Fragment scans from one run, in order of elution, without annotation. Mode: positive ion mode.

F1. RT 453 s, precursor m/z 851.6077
m/z,Abund
851.609,999

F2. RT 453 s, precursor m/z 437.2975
m/z,Abund
100.107,8
155.003,9
209.123,8
249.099,8
259.077,9
297.123,8
325.173,11
353.229,13
377.238,36
378.230,9
437.295,999

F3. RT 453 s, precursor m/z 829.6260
m/z,Abund
115.079,60
115.114,388
117.093,270
118.097,53
157.117,27
159.141,23
173.155,999
174.159,121
175.136,98
184.044,35
184.075,300
231.197,147
232.198,34
233.178,53
251.189,37
289.240,30
292.210,21
377.245,21

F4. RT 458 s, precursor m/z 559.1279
m/z,Abund
173.033,41
183.082,44
225.037,84
301.065,48
302.064,42
356.069,61
475.299,49
494.022,46
559.128,999

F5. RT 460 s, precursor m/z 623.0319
m/z,Abund
248.979,40
269.939,35
287.943,43
289.944,68
291.934,42
311.944,43
329.958,50
331.955,93
333.954,56
349.961,41
351.958,112
352.943,45
371.968,44
393.972,240
411.980,38
413.974,173
415.970,134
455.987,160
456.994,38
457.984,48
475.990,289
477.987,345
478.975,37
540.005,999
541.005,89
558.018,308
559.013,36
623.034,955

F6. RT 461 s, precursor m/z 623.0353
m/z,Abund
125.991,37
204.973,39
245.937,39
269.934,40
287.948,62
289.944,75
290.930,62
291.939,41
329.960,44
331.956,123
351.960,117
352.948,35
353.960,71
373.961,37
393.972,276
395.965,44
413.980,142
415.972,157
455.987,195
457.988,84
475.990,185
477.989,382
478.983,45
540.007,999
541.010,127
558.017,307
559.025,39
623.034,911

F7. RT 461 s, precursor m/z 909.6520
m/z,Abund
184.072,15
226.953,13
244.063,9
909.650,999

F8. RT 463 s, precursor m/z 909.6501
m/z,Abund
909.649,999

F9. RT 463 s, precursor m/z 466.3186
m/z,Abund
184.083,6
277.200,7
436.300,7
466.317,999

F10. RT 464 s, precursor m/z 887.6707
m/z,Abund
115.088,44
115.116,319
117.093,348
135.003,31
146.988,52
157.118,102
173.096,48
173.155,999
174.159,185
175.133,111
184.078,97
193.144,34
206.060,29
226.944,36
231.165,45
231.196,209
232.191,40
233.170,82
255.194,27
355.909,29
405.335,27
455.669,27
624.494,27
701.518,33
701.565,33
702.499,27
826.522,30

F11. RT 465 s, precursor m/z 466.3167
m/z,Abund
466.316,999

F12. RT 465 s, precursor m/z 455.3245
m/z,Abund
115.116,226
117.072,90
117.092,226
173.156,999
174.161,178
175.131,79
175.152,72
231.196,244
255.164,121
311.220,309
312.221,113
313.198,174
329.226,130
369.255,333
371.239,503
385.251,115
387.269,241
388.279,134
427.301,141
429.286,381
430.290,88
445.305,193
446.323,79

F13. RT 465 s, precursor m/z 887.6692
m/z,Abund
115.080,44
115.114,276
117.068,32
117.092,175
159.139,23
173.102,42
173.155,999
174.158,102
175.131,74
231.195,145
233.178,72
289.237,41

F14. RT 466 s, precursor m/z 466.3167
m/z,Abund
466.316,999

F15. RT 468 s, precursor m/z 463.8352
m/z,Abund
117.096,950
134.012,771
134.998,821
177.096,811
184.075,722
190.926,920
194.094,950
262.925,683
458.220,692
462.272,999

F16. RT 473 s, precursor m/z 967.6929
m/z,Abund
120.011,9
140.065,8
169.006,8
184.049,9
184.072,20
186.072,12
200.951,10
204.087,12
270.976,7
349.064,12
451.182,8
556.883,9
572.186,7
612.857,7
624.570,7
624.881,8
652.609,9
709.478,7
776.611,10
777.604,7
967.690,999

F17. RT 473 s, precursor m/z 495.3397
m/z,Abund
158.964,17
168.133,16
184.077,31
226.949,19
276.113,16
288.090,21
316.121,16
372.153,16
453.270,19
477.345,16
479.308,17
495.338,999

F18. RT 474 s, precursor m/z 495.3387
m/z,Abund
495.338,999

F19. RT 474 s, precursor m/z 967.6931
m/z,Abund
967.693,999

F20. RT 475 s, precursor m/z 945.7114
m/z,Abund
97.088,27
97.109,42
101.104,22
104.111,23
115.082,42
115.115,254
116.118,43
117.068,32
117.093,188
118.100,31
146.987,29
159.136,35
173.155,999
174.160,112
175.139,39
184.066,25
226.955,24
228.920,26
231.162,27
231.193,142
232.195,29
233.174,49
270.980,22
289.238,26
291.205,31
748.565,50
807.665,22
809.557,27

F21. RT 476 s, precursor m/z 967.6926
m/z,Abund
967.694,999

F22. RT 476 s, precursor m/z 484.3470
m/z,Abund
115.114,214
117.093,284
173.156,999
174.155,123
215.124,49
231.197,200
233.174,81
255.157,108
273.164,78
311.216,332
312.210,54
312.229,51
313.197,80
329.223,47
369.261,326
370.266,83
371.171,47
371.239,330
372.239,87
387.268,209
427.307,216
428.309,63
429.279,322
430.282,71
445.310,154
446.320,52

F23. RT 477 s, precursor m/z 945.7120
m/z,Abund
101.102,39
115.082,52
115.115,347
117.095,166
118.094,27
159.141,32
173.155,999
174.159,116
175.135,99
189.150,21
231.199,112
232.205,45
233.176,71
289.232,23
291.225,25

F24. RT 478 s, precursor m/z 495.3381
m/z,Abund
495.338,999

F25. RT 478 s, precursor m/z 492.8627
m/z,Abund
173.153,999
311.213,579

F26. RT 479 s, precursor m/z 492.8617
m/z,Abund
173.153,999
184.070,553
255.160,501
371.239,519
430.293,501
487.277,506
491.318,669

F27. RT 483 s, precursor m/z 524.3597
m/z,Abund
104.110,108
135.010,89
173.148,71
184.075,167
184.899,96
226.949,47
268.881,45
432.266,44
439.289,42
454.238,49
524.355,999

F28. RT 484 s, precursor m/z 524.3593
m/z,Abund
524.179,9
524.360,999
524.716,6

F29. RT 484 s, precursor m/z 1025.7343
m/z,Abund
1025.736,999
1025.930,5

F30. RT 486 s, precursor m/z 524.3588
m/z,Abund
524.359,999

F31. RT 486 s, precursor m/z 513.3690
m/z,Abund
115.115,210
117.094,302
173.155,999
174.159,128
175.135,45
231.198,230
233.171,72
255.156,67
311.221,259
312.221,64
313.202,91
369.260,315
370.263,75
371.239,304
372.243,66
387.267,147
388.275,53
427.299,153
429.277,252
430.275,57
445.312,168
446.314,42
485.348,141
486.346,82
487.311,111
488.326,75
503.354,128

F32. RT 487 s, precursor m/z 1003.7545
m/z,Abund
115.079,53
115.114,170
116.118,55
117.094,164
118.097,33
157.120,35
159.139,52
173.155,999
174.160,116
175.134,116
176.130,33
189.153,22
226.948,28
231.198,199
232.199,33
233.172,81
289.232,55
291.215,38
777.591,22

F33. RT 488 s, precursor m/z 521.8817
m/z,Abund
173.154,999
371.233,335
429.284,296

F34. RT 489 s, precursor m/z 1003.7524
m/z,Abund
101.092,24
115.078,29
115.114,306
117.069,21
117.094,180
146.981,23
159.138,49
173.156,999
174.161,107
175.134,110
231.196,155
232.201,22
233.175,59
289.216,38
291.206,24

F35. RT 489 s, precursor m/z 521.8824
m/z,Abund
115.115,783
173.156,999
429.281,541

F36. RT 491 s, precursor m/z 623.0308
m/z,Abund
125.995,55
226.949,44
245.940,50
270.983,46
288.925,50
289.942,81
290.929,70
292.923,51
329.959,44
331.955,126
333.952,63
351.955,92
352.944,62
353.962,68
393.967,251
395.973,106
413.976,149
415.974,160
416.961,45
455.988,158
457.984,75
475.992,275
477.986,268
478.984,81
540.004,999
541.009,154
558.013,327
623.035,976

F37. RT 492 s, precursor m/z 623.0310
m/z,Abund
287.946,48
289.939,73
290.930,49
292.926,43
309.953,52
329.956,57
331.952,152
332.946,54
333.950,45
351.960,99
353.951,85
371.963,46
373.966,70
393.967,260
395.965,63
413.971,173
415.977,194
416.971,51
455.988,204
457.983,80
475.990,220
477.988,432
478.995,65
540.008,999
541.003,70
558.019,337
559.010,46
623.030,958

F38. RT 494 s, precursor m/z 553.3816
m/z,Abund
184.078,5
524.341,6
553.379,999

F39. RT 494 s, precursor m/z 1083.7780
m/z,Abund
184.064,5
226.955,13
270.987,6
355.264,6
748.592,7
807.636,12
808.609,9
809.572,5
1083.781,999

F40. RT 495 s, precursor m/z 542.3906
m/z,Abund
115.117,468
117.094,315
173.154,999
174.163,116
200.955,634
231.159,104
231.198,356
233.183,102
255.155,140
273.168,101
289.241,98
311.217,283
312.231,117
313.190,158
369.260,285
370.256,95
371.240,355
372.246,112
387.267,305
427.307,252
429.233,119
429.270,256
445.321,160
485.343,127
487.322,228
488.306,88
503.354,187
540.534,183

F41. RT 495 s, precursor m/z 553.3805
m/z,Abund
553.381,999

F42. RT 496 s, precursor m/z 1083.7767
m/z,Abund
1083.359,7
1083.779,999

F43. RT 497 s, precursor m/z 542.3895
m/z,Abund
115.115,260
117.094,175
173.155,999
174.158,98
175.135,38
200.951,36
231.195,239
232.203,41
233.175,53
255.158,70
273.166,40
289.235,51
311.220,181
313.198,61
329.224,40
369.260,236
370.265,47
371.239,236
372.241,70
387.270,117
427.302,121
429.279,251
430.283,57
445.311,115
485.344,125
487.318,103
503.358,86
504.357,40

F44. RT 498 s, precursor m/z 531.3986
m/z,Abund
97.057,76
97.103,47
99.084,39
115.076,167
115.118,64
117.047,43
117.094,999
118.098,93
135.007,51
158.130,53
158.970,49
173.112,50
173.155,343
174.164,105
175.086,51
175.109,119
175.135,354
176.138,44
184.893,68
190.922,52
200.953,122
233.151,65
233.182,107
269.188,42
270.875,41
309.227,42
473.319,43
531.391,57

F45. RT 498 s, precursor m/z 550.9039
m/z,Abund
115.114,321
173.154,999

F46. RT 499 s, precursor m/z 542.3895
m/z,Abund
115.114,257
117.095,177
173.155,999
174.158,101
200.952,35
231.195,197
233.174,53
255.155,61
289.238,44
311.219,172
312.217,37
313.198,71
369.262,223
370.265,63
371.241,263
372.241,54
387.270,144
427.298,117
428.310,32
429.283,263
430.283,59
445.313,99
485.343,105
487.326,135
488.335,35
503.351,65

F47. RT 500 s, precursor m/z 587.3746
m/z,Abund
125.097,35
158.971,31
184.890,33
200.959,40
226.950,55
244.997,31
253.883,35
300.998,36
314.992,33
525.334,31
553.380,999
553.737,30
553.779,41
553.881,701
554.297,31
554.374,229
554.829,37

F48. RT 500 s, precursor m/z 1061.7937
m/z,Abund
101.096,31
115.113,243
117.094,236
157.126,50
173.088,34
173.155,999
174.156,109
175.116,41
175.134,51
175.164,33
184.072,59
185.156,27
226.955,61
231.196,222
232.200,68
233.134,27
233.173,92
234.174,45
292.224,34
331.232,32
437.184,33
502.505,38
514.805,34
582.864,31
608.720,28
773.789,32
807.632,38
937.634,29

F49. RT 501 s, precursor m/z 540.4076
m/z,Abund
115.116,353
117.095,148
173.156,999
174.158,101
175.134,50
200.951,170
231.194,165
255.159,86
289.238,44
311.218,205
312.216,64
313.198,69
329.231,53
369.261,251
371.238,310
372.238,51
387.265,132
427.303,152
429.277,305
430.282,66
445.313,94
447.295,49
485.342,146
486.344,41
487.322,164
503.350,80

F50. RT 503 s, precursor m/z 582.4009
m/z,Abund
173.131,10
173.155,24
184.058,11
226.950,14
255.152,12
282.290,10
296.862,10
301.057,9
320.869,11
371.227,9
378.337,9
388.824,10
546.288,10
553.362,21
580.206,9
582.402,999

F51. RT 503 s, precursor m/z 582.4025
m/z,Abund
582.179,7
582.402,999
582.694,6

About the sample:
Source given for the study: animalia
Acquired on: maXis
Preparation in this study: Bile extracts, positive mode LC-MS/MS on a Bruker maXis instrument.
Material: bile
Method: positive mode LC-MS/MS, maXis
Title: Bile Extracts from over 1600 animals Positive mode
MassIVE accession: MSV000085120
